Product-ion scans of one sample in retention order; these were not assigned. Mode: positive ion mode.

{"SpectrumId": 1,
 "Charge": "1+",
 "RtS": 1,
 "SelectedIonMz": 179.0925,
 "peakList": {"95.0608": 16, "137.0822": 100, "179.0928": 17}}

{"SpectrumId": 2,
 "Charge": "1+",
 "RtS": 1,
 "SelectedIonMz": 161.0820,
 "peakList": {"79.0296": 12, "92.0500": 3, "93.0452": 37, "95.0609": 16, "96.0449": 14, "108.0560": 6, "111.0558": 7, "119.0606": 17, "120.0558": 71, "121.0638": 20, "134.0714": 14, "161.0823": 100}}

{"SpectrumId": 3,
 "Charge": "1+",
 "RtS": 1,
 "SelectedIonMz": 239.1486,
 "peakList": {"89.0602": 100, "133.0859": 68, "239.1486": 16}}

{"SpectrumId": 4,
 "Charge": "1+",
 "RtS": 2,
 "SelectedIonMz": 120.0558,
 "peakList": {"79.0297": 44, "92.0580": 5, "93.0453": 35, "104.9664": 2, "120.0558": 100}}

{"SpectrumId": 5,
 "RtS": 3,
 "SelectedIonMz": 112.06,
 "peakList": {"83.0610": 33, "90.8590": 5, "94.0290": 7, "112.0634": 100}}

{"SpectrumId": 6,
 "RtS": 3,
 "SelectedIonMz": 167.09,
 "peakList": {"107.0856": 4, "125.0823": 100, "149.0231": 14, "167.0927": 13}}

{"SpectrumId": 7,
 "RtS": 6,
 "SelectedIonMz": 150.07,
 "peakList": {"75.9526": 12, "79.8727": 11, "81.0452": 48, "108.0561": 100, "118.9515": 12, "122.0316": 50, "150.0663": 79}}

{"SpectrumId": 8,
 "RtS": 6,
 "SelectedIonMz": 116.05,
 "peakList": {"75.0267": 38, "88.0764": 10, "93.0371": 100}}

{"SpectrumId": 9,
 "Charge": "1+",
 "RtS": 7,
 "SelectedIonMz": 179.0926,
 "peakList": {"95.0608": 19, "137.0822": 100, "179.0926": 18}}

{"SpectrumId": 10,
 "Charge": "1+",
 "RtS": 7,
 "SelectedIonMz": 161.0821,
 "peakList": {"78.9311": 18, "84.9603": 13, "96.9416": 10, "114.9566": 81, "115.9646": 6, "117.9598": 7, "118.9678": 11, "119.9573": 100, "132.9669": 67, "134.9859": 10, "137.9679": 40, "150.9777": 9, "161.0824": 5}}

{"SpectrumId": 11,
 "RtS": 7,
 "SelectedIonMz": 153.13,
 "peakList": {"88.9529": 17, "89.0025": 18, "98.0077": 14, "101.0113": 9, "102.0223": 6, "111.9686": 100, "117.9593": 5, "129.9790": 50, "130.0165": 12, "142.9670": 6, "147.9664": 7}}

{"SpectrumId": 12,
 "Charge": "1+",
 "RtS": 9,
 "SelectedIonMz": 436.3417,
 "peakList": {"113.1328": 5, "149.0232": 100, "167.0338": 35, "248.9007": 4, "279.1591": 11, "391.2846": 10}}

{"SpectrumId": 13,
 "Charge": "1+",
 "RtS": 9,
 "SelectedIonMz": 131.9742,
 "peakList": {"88.0048": 100, "89.0025": 28, "90.9481": 21, "97.0100": 76, "98.0076": 23, "100.0143": 8, "106.0150": 6, "113.9640": 64, "115.9643": 30, "116.9725": 10, "117.9600": 8, "122.0195": 6, "131.9747": 15}}

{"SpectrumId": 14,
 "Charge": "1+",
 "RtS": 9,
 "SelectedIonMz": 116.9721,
 "peakList": {"75.9259": 4, "75.9359": 13, "84.9602": 4, "87.0047": 8, "92.9487": 4, "94.0124": 7, "100.1125": 90, "113.9640": 34, "116.9725": 100}}

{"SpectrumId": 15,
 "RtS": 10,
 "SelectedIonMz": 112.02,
 "peakList": {"88.0047": 7, "88.9529": 14, "89.0025": 100, "97.0100": 4, "98.0077": 70, "107.0128": 4}}

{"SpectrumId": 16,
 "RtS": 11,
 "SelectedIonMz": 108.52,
 "peakList": {"77.0016": 5, "85.0074": 9, "86.0069": 100, "88.0047": 29, "88.9528": 5, "95.0121": 16, "97.0099": 21}}

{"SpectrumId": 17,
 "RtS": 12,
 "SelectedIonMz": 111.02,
 "peakList": {"79.0184": 4, "87.0046": 12, "88.0047": 100, "97.0099": 76, "106.0151": 6}}

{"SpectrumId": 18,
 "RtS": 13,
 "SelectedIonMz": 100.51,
 "peakList": {"88.0047": 6, "89.0025": 100, "98.0077": 79}}

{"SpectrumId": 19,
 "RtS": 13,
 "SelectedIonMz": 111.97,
 "peakList": {"88.0049": 6, "88.9529": 59, "89.0025": 100, "97.0101": 7, "98.0077": 78, "106.9633": 10, "107.0130": 9, "111.9686": 18}}

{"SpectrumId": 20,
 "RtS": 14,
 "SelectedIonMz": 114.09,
 "peakList": {"90.9482": 100, "108.9585": 14, "114.0916": 36}}

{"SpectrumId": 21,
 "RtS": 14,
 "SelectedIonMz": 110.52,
 "peakList": {"77.9994": 8, "87.0046": 100, "88.0047": 14, "96.0098": 14, "97.0100": 9}}

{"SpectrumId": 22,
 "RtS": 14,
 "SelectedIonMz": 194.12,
 "peakList": {"82.9336": 2, "107.0493": 2, "113.9638": 1, "118.9548": 2, "135.0439": 20, "141.9703": 11, "142.9782": 11, "152.9614": 1, "156.9578": 2, "170.9730": 36, "188.9246": 8, "194.1175": 100}}

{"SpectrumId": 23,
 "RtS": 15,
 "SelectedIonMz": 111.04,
 "peakList": {"79.0187": 9, "83.0499": 4, "87.0046": 18, "88.0048": 100, "97.0100": 79, "106.0151": 6}}

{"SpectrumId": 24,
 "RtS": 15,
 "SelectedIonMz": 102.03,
 "peakList": {"78.9977": 14, "79.0185": 100, "88.0237": 69, "90.0013": 15, "91.0012": 12, "97.0080": 67, "97.0289": 5, "99.0065": 11}}

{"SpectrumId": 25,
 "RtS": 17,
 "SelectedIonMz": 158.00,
 "peakList": {"78.9976": 5, "88.9529": 5, "97.0081": 28, "102.0918": 5, "106.9923": 47, "111.9687": 34, "125.0027": 100, "129.9790": 13}}

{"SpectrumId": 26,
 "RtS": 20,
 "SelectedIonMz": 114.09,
 "peakList": {"90.9482": 100, "108.9586": 15, "114.0916": 51}}

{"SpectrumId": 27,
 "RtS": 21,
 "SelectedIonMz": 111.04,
 "peakList": {"79.0184": 15, "87.0045": 18, "88.0047": 100, "97.0099": 75, "106.0150": 4}}

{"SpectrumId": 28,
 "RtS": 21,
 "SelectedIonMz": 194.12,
 "peakList": {"135.0442": 22, "141.9701": 12, "142.9783": 9, "170.9730": 51, "188.9243": 5, "194.1175": 100}}

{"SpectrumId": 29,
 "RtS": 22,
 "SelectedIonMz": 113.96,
 "peakList": {"90.9482": 100, "108.9585": 13, "113.9639": 38}}

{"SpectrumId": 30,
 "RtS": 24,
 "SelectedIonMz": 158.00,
 "peakList": {"78.9978": 6, "97.0080": 31, "102.0918": 7, "106.9923": 50, "111.9686": 30, "125.0026": 100, "129.9791": 13}}

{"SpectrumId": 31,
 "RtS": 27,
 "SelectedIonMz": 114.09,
 "peakList": {"79.0548": 5, "80.0349": 5, "86.0606": 4, "90.9482": 100, "108.9586": 18, "114.0916": 82}}

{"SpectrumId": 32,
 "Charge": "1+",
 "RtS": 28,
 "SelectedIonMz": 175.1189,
 "peakList": {"112.0872": 5, "115.0868": 2, "116.0708": 45, "130.0975": 16, "157.1082": 4, "158.0923": 17, "175.1189": 100}}

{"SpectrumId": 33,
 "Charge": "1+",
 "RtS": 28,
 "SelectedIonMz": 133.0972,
 "peakList": {"115.0868": 15, "116.0708": 100, "133.0972": 5}}

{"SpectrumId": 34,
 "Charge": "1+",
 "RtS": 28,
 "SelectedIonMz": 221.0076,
 "peakList": {"82.0143": 4, "100.0247": 12, "179.9810": 73, "185.0924": 4, "197.9916": 100, "202.9967": 7, "204.1226": 5, "221.0077": 8}}

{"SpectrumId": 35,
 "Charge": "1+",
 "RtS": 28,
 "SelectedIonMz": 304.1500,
 "peakList": {"114.0551": 11, "141.1020": 6, "185.0919": 77, "196.1075": 5, "203.1022": 5, "240.1335": 5, "286.1393": 100, "304.1498": 36}}

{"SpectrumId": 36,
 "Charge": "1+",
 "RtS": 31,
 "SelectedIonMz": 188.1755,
 "peakList": {"100.0761": 100, "117.0745": 4, "117.1024": 28, "124.0371": 4, "142.0862": 5, "144.0140": 5, "162.0248": 5, "171.1490": 76, "188.1756": 73}}

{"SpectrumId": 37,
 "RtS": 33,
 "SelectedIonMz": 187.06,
 "peakList": {"116.0708": 75, "187.0576": 100}}

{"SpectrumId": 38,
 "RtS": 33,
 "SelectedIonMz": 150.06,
 "peakList": {"84.0449": 5, "87.0268": 7, "102.0553": 26, "104.0532": 100, "105.9633": 17, "133.0318": 74, "150.0583": 14}}

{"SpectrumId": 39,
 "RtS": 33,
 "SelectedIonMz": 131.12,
 "peakList": {"84.0813": 4, "85.0483": 5, "85.0846": 12, "114.0916": 100, "131.1180": 16}}

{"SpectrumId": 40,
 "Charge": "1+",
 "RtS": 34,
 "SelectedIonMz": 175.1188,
 "peakList": {"112.0760": 9, "112.0873": 4, "115.0867": 7, "116.0708": 48, "118.0863": 2, "129.1025": 3, "130.0975": 18, "157.0606": 3, "157.1084": 4, "158.0924": 19, "175.1189": 100}}

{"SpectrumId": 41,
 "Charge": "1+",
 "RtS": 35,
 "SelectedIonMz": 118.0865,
 "peakList": {"83.0497": 13, "100.0761": 30, "101.0601": 100, "118.0865": 22}}

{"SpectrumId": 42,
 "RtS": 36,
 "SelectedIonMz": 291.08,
 "peakList": {"84.0814": 1, "130.0861": 1, "159.0278": 10, "175.0017": 16, "262.9928": 1, "263.0266": 1, "273.1445": 2, "291.0835": 100}}

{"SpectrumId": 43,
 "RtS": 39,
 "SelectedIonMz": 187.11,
 "peakList": {"116.0709": 100, "187.1073": 23}}

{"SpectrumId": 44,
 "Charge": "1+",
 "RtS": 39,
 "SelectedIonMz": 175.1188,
 "peakList": {"103.0244": 4, "112.0760": 12, "112.0873": 5, "115.0869": 6, "116.0708": 49, "118.0868": 3, "129.1025": 5, "130.0976": 17, "147.0502": 13, "157.0609": 3, "157.1084": 4, "158.0925": 20, "165.0604": 7, "175.1190": 100}}

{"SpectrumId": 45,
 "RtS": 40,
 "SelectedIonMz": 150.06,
 "peakList": {"87.0269": 8, "102.0553": 29, "104.0532": 100, "105.9633": 9, "133.0318": 77, "150.0583": 16}}

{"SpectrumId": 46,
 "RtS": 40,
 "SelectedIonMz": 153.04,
 "peakList": {"84.0119": 4, "88.9907": 4, "102.0223": 13, "107.0012": 6, "108.9613": 2, "110.0352": 20, "112.0065": 6, "120.0326": 4, "128.0455": 5, "130.0167": 34, "136.0141": 2, "148.0270": 5, "153.0407": 100}}

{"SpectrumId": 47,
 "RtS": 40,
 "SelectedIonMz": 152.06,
 "peakList": {"83.0149": 3, "87.9938": 3, "100.0247": 4, "101.0254": 11, "102.0554": 3, "105.0035": 2, "106.0043": 6, "106.0490": 10, "107.9601": 12, "111.0097": 5, "119.0359": 4, "128.0194": 6, "129.0204": 34, "134.0600": 4, "135.0276": 8, "147.0311": 6, "152.0566": 100}}

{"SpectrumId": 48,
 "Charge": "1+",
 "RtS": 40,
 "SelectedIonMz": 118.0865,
 "peakList": {"83.0497": 12, "100.0761": 27, "101.0601": 100, "118.0865": 29}}

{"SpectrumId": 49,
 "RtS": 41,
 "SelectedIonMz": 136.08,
 "peakList": {"91.0547": 100, "119.0493": 71, "131.0190": 5}}

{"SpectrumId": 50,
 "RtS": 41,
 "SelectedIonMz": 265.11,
 "peakList": {"122.0715": 100, "144.0478": 26, "218.9836": 11}}

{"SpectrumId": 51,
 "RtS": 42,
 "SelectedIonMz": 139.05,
 "peakList": {"93.0452": 8, "95.0609": 12, "111.0080": 3, "121.0399": 62, "139.0502": 100}}

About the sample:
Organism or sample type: Homo sapiens
Instrument: Q Exactive
Material: feces
Method: Q Exactive
Study: AMG SeedGrant
MassIVE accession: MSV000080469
